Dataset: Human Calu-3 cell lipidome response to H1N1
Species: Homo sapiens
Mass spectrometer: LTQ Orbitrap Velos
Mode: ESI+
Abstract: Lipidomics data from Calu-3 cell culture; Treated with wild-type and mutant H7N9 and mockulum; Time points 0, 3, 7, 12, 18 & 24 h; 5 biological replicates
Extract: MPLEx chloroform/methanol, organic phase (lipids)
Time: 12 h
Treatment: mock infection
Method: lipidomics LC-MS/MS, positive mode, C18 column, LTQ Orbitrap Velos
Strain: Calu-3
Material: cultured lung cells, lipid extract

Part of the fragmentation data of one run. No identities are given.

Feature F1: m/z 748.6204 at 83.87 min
strong (>30%): 184.015 748.629
medium (5-30%): 185.137 364.252 663.256 688.330 690.223 729.855 730.780 731.723
weak (<5%): 548.509 565.785

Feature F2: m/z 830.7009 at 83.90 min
strong (>30%): 183.999

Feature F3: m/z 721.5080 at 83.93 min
strong (>30%): 183.954 185.025 703.335
medium (5-30%): 379.362 403.186 465.461 533.411 539.051 576.128 578.029 589.409 594.455 617.351 625.438 636.232 661.438 662.710 677.320 678.928 685.054 704.367 713.043

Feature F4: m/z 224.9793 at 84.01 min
strong (>30%): 179.098 207.157
medium (5-30%): 113.117 124.100 138.167 165.059 182.185
weak (<5%): 206.197

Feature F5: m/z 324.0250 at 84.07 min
strong (>30%): 264.074 265.012
medium (5-30%): 268.219 289.290 305.348 306.275
weak (<5%): 288.284

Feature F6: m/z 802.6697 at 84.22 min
strong (>30%): 183.992
medium (5-30%): 784.658 785.379

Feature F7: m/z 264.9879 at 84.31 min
strong (>30%): 222.977 223.978 264.987
medium (5-30%): 221.993 224.979
weak (<5%): 247.972

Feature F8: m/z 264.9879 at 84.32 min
strong (>30%): 247.170
medium (5-30%): 123.105 137.135 149.173 177.202 181.057 182.191 205.110 207.146 223.131 229.212 235.221 236.237 237.247 246.255
weak (<5%): 163.211 222.219 232.980

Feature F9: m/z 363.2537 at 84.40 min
strong (>30%): 247.090 302.929 305.068 345.226
medium (5-30%): 99.072 149.003 265.172 275.033 281.152 304.063 306.341 307.154 317.266 319.358 320.958 327.251 328.135 335.137 346.227
weak (<5%): 195.240 277.750 299.339

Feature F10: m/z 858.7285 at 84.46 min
strong (>30%): 183.994
medium (5-30%): 184.986 186.046 840.669 841.463

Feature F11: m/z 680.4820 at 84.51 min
strong (>30%): 662.332 663.438
medium (5-30%): 178.114 311.234 454.317 478.298 479.447 492.284 556.434 560.805 596.193 598.049 620.381 621.756 622.414 624.495 630.881 633.915 634.779 638.267 645.699 648.218

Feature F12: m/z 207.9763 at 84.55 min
strong (>30%): 135.167 137.172 151.173 166.090 166.948 190.154
medium (5-30%): 150.160 164.150 165.040 191.959

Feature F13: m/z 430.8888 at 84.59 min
strong (>30%): 318.924 320.921
medium (5-30%): 208.982
weak (<5%): 210.923 413.200

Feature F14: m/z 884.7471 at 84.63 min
strong (>30%): 183.996 824.700
medium (5-30%): 185.064 601.747 627.870 698.048 701.787 799.633 825.574 866.412 867.277 876.233
weak (<5%): 653.043 823.643 826.717 840.731 841.658

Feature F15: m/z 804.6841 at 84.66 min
strong (>30%): 183.992
medium (5-30%): 185.035 566.636 591.410 745.653 786.638
weak (<5%): 787.540

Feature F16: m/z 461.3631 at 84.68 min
strong (>30%): 289.245 401.167 403.282 443.307 444.329
medium (5-30%): 141.182 303.136 307.268 321.273 333.172 335.288 379.264 389.330 400.348 402.109 416.205 417.246 419.423 426.411 433.370 452.546 459.261

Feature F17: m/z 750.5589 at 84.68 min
strong (>30%): 184.073
medium (5-30%): 185.077 186.077 387.289 398.995 399.996 400.997

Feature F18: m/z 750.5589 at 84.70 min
strong (>30%): 184.144 690.262 692.056 732.210 733.445
medium (5-30%): 316.121 351.264 364.263 390.461 536.273 609.805 618.307 623.337 631.354 662.200 665.070 691.310 706.597 707.597 714.552 715.623 720.136

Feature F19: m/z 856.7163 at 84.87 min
strong (>30%): 184.014

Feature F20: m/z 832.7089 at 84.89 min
strong (>30%): 184.032
medium (5-30%): 185.091 186.072 355.039 745.396 772.906 774.739 789.538 814.652 815.699
weak (<5%): 577.092

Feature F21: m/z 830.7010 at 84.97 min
strong (>30%): 183.999

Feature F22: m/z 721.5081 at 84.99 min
strong (>30%): 183.943 721.519
medium (5-30%): 595.447 660.664 661.382 663.248 702.911 703.621 704.485 713.374
weak (<5%): 301.071 395.979 397.663 465.148 519.369 520.609 534.313 580.395 594.331 636.548 675.609 712.046

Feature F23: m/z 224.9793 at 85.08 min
strong (>30%): 123.127 179.124 207.211
medium (5-30%): 98.027 111.122 139.126 165.214 168.182 183.142 196.226

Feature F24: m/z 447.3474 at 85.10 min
strong (>30%): 141.057 289.104
medium (5-30%): 99.094 149.131 307.176 386.999 389.133 429.347 430.356

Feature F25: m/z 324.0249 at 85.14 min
strong (>30%): 263.963
medium (5-30%): 265.047 305.208 306.285
weak (<5%): 139.039 213.013

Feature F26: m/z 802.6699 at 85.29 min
strong (>30%): 183.989
medium (5-30%): 784.665
weak (<5%): 785.550

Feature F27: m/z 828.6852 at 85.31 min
strong (>30%): 184.018
medium (5-30%): 537.791 769.096 769.827 770.910 792.681 810.616 811.616
weak (<5%): 546.453 573.186 757.360 784.303 801.166

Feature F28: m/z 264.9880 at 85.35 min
strong (>30%): 222.977 223.978 264.987
medium (5-30%): 221.993 224.979
weak (<5%): 247.972

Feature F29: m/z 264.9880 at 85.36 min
strong (>30%): 205.093 247.223
medium (5-30%): 123.037 177.217 191.123 206.009 207.057 209.243 219.192 220.222 221.174 223.113 248.146
weak (<5%): 111.147 134.980 137.108 149.139 201.129

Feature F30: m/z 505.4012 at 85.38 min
strong (>30%): 445.084 487.367 488.278
medium (5-30%): 351.178 372.066 443.443 446.226 447.209 461.460 463.212 469.483 496.221 496.952
weak (<5%): 349.157 367.309 425.204 428.129 431.490 486.472

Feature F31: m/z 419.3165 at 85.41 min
strong (>30%): 127.032 275.148 293.083 401.313 419.313
medium (5-30%): 85.060 148.963 359.054 360.051 361.109 363.181 383.233 402.226
weak (<5%): 297.223 375.055

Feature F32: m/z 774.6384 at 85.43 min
strong (>30%): 183.998 774.647
medium (5-30%): 731.529 756.582
weak (<5%): 165.960 185.031 757.704

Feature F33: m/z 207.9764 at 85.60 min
strong (>30%): 137.154 151.103 180.092 190.015 191.167 193.019
medium (5-30%): 95.083 165.996 178.180 189.043
weak (<5%): 108.123

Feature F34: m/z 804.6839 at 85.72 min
strong (>30%): 184.014
medium (5-30%): 591.416 663.496 744.167 786.705 787.689
weak (<5%): 185.087 746.511

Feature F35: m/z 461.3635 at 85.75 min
strong (>30%): 289.136 303.104 401.089 403.256 443.333 444.188 452.900
medium (5-30%): 155.149 321.206 349.278 379.145 399.363 400.256 402.203 404.086 405.298 417.256 419.345 420.254 425.448 452.294 459.245

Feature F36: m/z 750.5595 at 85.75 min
strong (>30%): 184.073
medium (5-30%): 185.077 186.077 398.995 399.995 400.997
weak (<5%): 361.270 387.290

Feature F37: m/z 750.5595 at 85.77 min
strong (>30%): 184.020 663.233 690.090 691.979 707.643 732.628 733.449
medium (5-30%): 185.061 364.321 390.263 513.172 609.911 651.639 662.102 665.239 666.008 676.391 691.151 692.886 706.188 731.760 737.275

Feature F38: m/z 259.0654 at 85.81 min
strong (>30%): 217.057 231.236 241.136 242.176
medium (5-30%): 139.171 159.153 175.181 185.116 199.253 200.093 201.150 214.068 215.183 216.029 240.202
weak (<5%): 121.005

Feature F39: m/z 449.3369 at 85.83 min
strong (>30%): 389.045 431.282
medium (5-30%): 141.180 142.177 219.142 267.134 290.189 291.215 308.120 309.254 337.135 370.191 390.162 391.064 392.119 403.322 405.845 407.182 421.390 432.251 433.093 441.096

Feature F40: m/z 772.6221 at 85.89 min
strong (>30%): 183.987
medium (5-30%): 713.546 744.879 754.676 755.594 763.465
weak (<5%): 508.397 579.446 712.513

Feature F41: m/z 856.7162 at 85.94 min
strong (>30%): 183.985
medium (5-30%): 797.771

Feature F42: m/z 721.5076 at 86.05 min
strong (>30%): 183.992 703.290
medium (5-30%): 184.916 397.357 489.362 511.444 533.846 537.642 539.203 580.671 585.465 595.425 623.371 633.607 636.094 661.293 663.104 675.507 679.377 685.426 704.364 712.189

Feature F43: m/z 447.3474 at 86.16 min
strong (>30%): 141.048 289.101
medium (5-30%): 85.059 149.012 287.850 307.083 389.101 429.321
weak (<5%): 387.163

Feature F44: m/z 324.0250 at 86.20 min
strong (>30%): 263.961 265.045
medium (5-30%): 305.336 306.242

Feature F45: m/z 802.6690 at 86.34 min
strong (>30%): 183.995
medium (5-30%): 184.908 546.547 742.743 759.741 784.650

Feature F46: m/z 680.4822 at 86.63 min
strong (>30%): 620.033 662.362 663.465
medium (5-30%): 198.175 309.331 383.248 436.308 481.314 517.490 537.529 578.375 595.367 598.387 603.406 621.104 622.092 624.179 624.899 635.440 636.371 648.343 671.645

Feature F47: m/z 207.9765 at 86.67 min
strong (>30%): 124.108 151.979 190.163
medium (5-30%): 108.031 123.145 149.092 151.025 162.966 163.976 191.137

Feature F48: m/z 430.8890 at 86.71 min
strong (>30%): 318.920 320.937
medium (5-30%): 209.002 210.920
weak (<5%): 413.239

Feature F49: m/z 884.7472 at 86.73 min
strong (>30%): 183.934
medium (5-30%): 601.576 797.652 824.529 827.017 866.087 866.849 867.779
weak (<5%): 602.600 840.716

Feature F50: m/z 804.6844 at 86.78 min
strong (>30%): 183.948
medium (5-30%): 591.511 744.651 745.655 786.689 787.633
weak (<5%): 185.090 621.847 687.395

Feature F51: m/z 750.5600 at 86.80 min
strong (>30%): 184.073
medium (5-30%): 185.077 186.078 361.274 387.288 398.995 399.996 400.996

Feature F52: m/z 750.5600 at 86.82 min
strong (>30%): 184.081 690.190 691.993 707.511 731.839 732.476
medium (5-30%): 313.243 364.344 390.341 470.518 501.410 633.895 647.788 656.423 665.279 669.967 690.908 692.720 706.614 714.022 721.036 733.412

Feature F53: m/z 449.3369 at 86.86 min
strong (>30%): 389.067 391.037 431.321 432.162
medium (5-30%): 141.135 142.122 178.987 267.032 287.079 291.222 308.229 361.321 372.196 373.407 375.223 390.213 403.364 405.312 406.108 407.038 408.308 433.091

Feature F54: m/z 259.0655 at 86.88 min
strong (>30%): 199.115 217.098 241.053
medium (5-30%): 121.042 123.097 149.122 156.942 159.115 160.061 163.076 174.055 185.118 200.037 201.110 203.779 209.096 213.137 217.955 223.171 229.972 231.177 242.127

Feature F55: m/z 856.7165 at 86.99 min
strong (>30%): 184.021
weak (<5%): 838.702

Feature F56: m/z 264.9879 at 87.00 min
strong (>30%): 222.977 223.978 264.987
medium (5-30%): 221.993 224.979

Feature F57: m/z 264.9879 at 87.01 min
strong (>30%): 247.252
medium (5-30%): 121.083 137.152 139.106 153.091 163.144 181.061 191.189 195.189 204.059 205.090 207.118 219.211 221.215 222.115 233.253 236.162 237.222 246.179
weak (<5%): 167.115 223.192 235.164

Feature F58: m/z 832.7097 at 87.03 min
strong (>30%): 183.957
medium (5-30%): 185.018 186.004 745.679 772.836 773.688 814.654 815.684

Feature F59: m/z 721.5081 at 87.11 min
strong (>30%): 184.106 661.708 663.036 703.558 704.416
medium (5-30%): 185.023 437.431 455.444 469.139 485.275 493.485 553.803 575.651 594.507 595.512 661.080 663.952 665.463 675.550 677.359 678.529 686.413

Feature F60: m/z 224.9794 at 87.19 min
strong (>30%): 183.097 189.183 207.178 208.177
medium (5-30%): 124.076 197.171

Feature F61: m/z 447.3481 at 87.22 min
strong (>30%): 141.022 289.059
medium (5-30%): 99.082 149.009 307.187 387.085 429.256
weak (<5%): 430.359

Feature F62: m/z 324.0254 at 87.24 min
strong (>30%): 264.004 264.987
medium (5-30%): 222.977

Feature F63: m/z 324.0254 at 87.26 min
strong (>30%): 263.962 264.997
medium (5-30%): 263.109 281.338 305.219 306.180 307.217
weak (<5%): 278.203
